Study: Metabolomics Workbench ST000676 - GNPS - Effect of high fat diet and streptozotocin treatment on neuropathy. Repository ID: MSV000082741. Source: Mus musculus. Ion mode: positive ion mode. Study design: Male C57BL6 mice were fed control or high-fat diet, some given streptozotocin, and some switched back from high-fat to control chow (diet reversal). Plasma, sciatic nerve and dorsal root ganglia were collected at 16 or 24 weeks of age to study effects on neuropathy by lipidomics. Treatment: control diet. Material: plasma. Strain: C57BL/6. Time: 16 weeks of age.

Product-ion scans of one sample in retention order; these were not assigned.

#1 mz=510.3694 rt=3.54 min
{"mzs": [142.0257,153.0516,171.1167,184.0706,209.1188,217.1192,251.1481,369.3524,397.2962,417.3325,433.3352,459.3484,469.3494,475.3386,475.3694,492.3730,493.4024,510.3664],
 "intensities": [109,105,46,90,394,114,47,252,96,140,283,245,65,109,54,44,66,999]}

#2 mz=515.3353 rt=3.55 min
{"mzs": [101.0704,125.1086,231.1021,237.0749,247.1380,301.1362,317.3268,318.3194,336.3351,354.3464,413.2614,414.2684,453.3321,453.3629,455.3184,471.3401,471.3612,515.3389],
 "intensities": [12,74,44,15,12,30,13,44,74,14,37,50,102,52,21,256,76,999]}

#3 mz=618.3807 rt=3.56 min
{"mzs": [88.1124,413.2730,455.3475,506.1784,531.2639,558.1816,559.1611,559.1779,559.1991,616.2068,618.3813],
 "intensities": [154,8,7,10,10,8,20,44,10,11,999]}

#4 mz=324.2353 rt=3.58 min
{"mzs": [69.0734,84.0825,101.0565,112.0738,115.0762,123.1185,146.0620,149.0222,186.0952,205.0814,263.9826,279.0898,279.1584,289.1672,289.1953,307.1595,307.1892,307.2104],
 "intensities": [97,54,87,518,67,96,495,999,85,262,99,86,866,108,112,58,121,113]}

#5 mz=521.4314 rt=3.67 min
{"mzs": [59.0617,59.0712,130.1552,131.0836,184.0713,458.4007,463.3730,504.3180,519.7836,521.4312],
 "intensities": [162,36,8,38,166,29,101,15,31,999]}

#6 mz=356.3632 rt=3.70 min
{"mzs": [59.0620,88.1135,161.0992,249.1823,253.1357,255.9634,338.2068,339.2770,339.3082,339.3356,356.3646],
 "intensities": [999,80,121,292,75,58,59,50,103,106,829]}

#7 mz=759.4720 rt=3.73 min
{"mzs": [163.1100,184.0717,217.1575,219.1745,220.0965,266.9776,306.1111,346.1786,369.1935,413.2742,446.3788,468.2141,524.2770,630.3214,686.3726,703.3238,742.4484,759.4724],
 "intensities": [19,30,55,294,22,25,52,16,15,14,13,70,280,49,37,16,47,999]}

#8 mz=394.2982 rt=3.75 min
{"mzs": [116.1426,149.0234,150.0265,151.0282,152.0282,167.0379,168.0323,169.0370,170.0437,195.1224,262.1503,281.1596,282.1688,334.1649,377.2595,377.3150,377.3358,394.3000],
 "intensities": [70,213,266,341,114,49,54,101,40,31,21,36,55,21,26,24,48,999]}

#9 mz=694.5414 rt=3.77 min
{"mzs": [579.5330,694.5394],
 "intensities": [999,273]}

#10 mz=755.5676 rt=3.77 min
{"mzs": [337.2519,355.2632,462.2667,480.2777,498.2890,738.5312,755.5614],
 "intensities": [58,54,294,999,560,455,543]}

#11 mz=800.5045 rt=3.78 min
{"mzs": [149.0224,150.0266,167.0329,261.1507,279.1624,280.1631,391.2840,392.2874,393.2904,410.3188,800.5067],
 "intensities": [216,75,60,52,100,44,562,999,576,54,921]}

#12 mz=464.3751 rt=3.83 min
{"mzs": [74.0972,88.1141,181.0216,223.0637,343.0155,417.3086,423.3259,431.0808,447.1231,447.2876,447.3074,447.3611,464.3725],
 "intensities": [585,78,50,29,50,34,113,77,35,147,29,35,999]}

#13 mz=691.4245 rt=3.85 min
{"mzs": [301.1402,413.2659,691.4184],
 "intensities": [327,999,371]}

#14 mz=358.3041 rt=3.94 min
{"mzs": [256.9644,341.0947,358.3080],
 "intensities": [124,999,282]}

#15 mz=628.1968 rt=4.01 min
{"mzs": [223.0652,241.0752,266.9980,281.0516,297.0831,341.0151,355.0702,371.0996,413.2599,414.2638,429.0847,445.1215,593.1584,611.1632,611.2750,611.3071,628.1949],
 "intensities": [243,43,136,150,100,144,786,999,48,60,148,268,70,75,62,122,992]}

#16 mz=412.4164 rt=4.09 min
{"mzs": [88.1123,301.1303,301.1476,395.0994,395.3966,412.4124],
 "intensities": [999,42,49,66,316,526]}

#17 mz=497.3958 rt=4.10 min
{"mzs": [59.0617,184.0694,185.0750,219.1063,219.1167,377.1196,413.2746,415.2574,415.2834,420.3615,420.3747,437.2130,439.3745,453.2522,462.3629,462.3955,480.3068,497.3946],
 "intensities": [223,85,36,20,20,27,50,111,71,38,18,17,22,44,51,28,19,999]}

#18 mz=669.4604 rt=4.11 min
{"mzs": [59.0613,219.1729,279.0902,413.2769,540.3245,596.3488,596.3743,616.1765],
 "intensities": [48,999,56,47,50,92,343,99]}

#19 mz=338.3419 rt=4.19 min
{"mzs": [59.0619,60.0648,60.0824,149.0228,256.2651,279.1625,303.3039,321.3164,338.3407],
 "intensities": [516,77,102,27,135,26,55,82,999]}

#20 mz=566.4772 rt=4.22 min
{"mzs": [88.1124,369.3511,566.4761],
 "intensities": [220,614,999]}

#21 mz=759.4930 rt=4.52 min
{"mzs": [177.1272,184.0710,219.1729,266.9802,369.1816,741.5108,742.4451,742.4942],
 "intensities": [128,150,999,79,50,44,73,199]}

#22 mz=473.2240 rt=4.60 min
{"mzs": [147.0197,165.0304,229.0011,305.0333,361.0965,417.1602,473.2234],
 "intensities": [117,47,49,57,119,999,500]}

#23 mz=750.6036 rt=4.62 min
{"mzs": [413.2660,750.6083],
 "intensities": [999,195]}

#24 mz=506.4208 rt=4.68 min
{"mzs": [88.1116,116.1459,147.0203,279.1077,321.0206,321.0350,335.1721,377.0898,402.8458,433.1548,433.2454,488.3531,489.2182,489.3017,506.4140],
 "intensities": [587,67,55,42,149,109,50,539,40,599,42,77,999,100,469]}

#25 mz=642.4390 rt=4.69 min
{"mzs": [119.0849,385.2949,487.3386,505.3531,512.1959,513.1979,569.2597,625.3254,625.4133,642.4360],
 "intensities": [153,131,65,201,42,49,57,426,999,715]}

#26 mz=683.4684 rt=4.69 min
{"mzs": [510.1911,511.1960,566.2520,567.2561,622.3140,623.3177,643.3018,683.4614],
 "intensities": [95,155,69,195,194,999,60,636]}

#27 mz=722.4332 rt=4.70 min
{"mzs": [102.1275,509.1855,565.2479,621.3123,722.4297],
 "intensities": [277,42,37,579,999]}

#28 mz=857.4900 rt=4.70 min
{"mzs": [275.0854,318.0939,361.0966,467.2395,579.2681,643.2882,797.4321,822.4987,857.4958],
 "intensities": [48,59,65,61,100,126,793,34,999]}

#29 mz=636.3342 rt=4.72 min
{"mzs": [184.0773,219.1722,334.2371,352.2468,509.1904,565.2441,577.4891,601.4675,619.2859,619.3090,619.3453,619.4782,621.2641,621.2878,621.3143,636.3381],
 "intensities": [68,353,68,40,87,115,41,413,153,75,89,999,53,215,326,97]}

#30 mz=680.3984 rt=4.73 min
{"mzs": [59.0625,335.1761,453.1248,509.1846,565.2481,621.3123],
 "intensities": [367,44,48,214,180,999]}
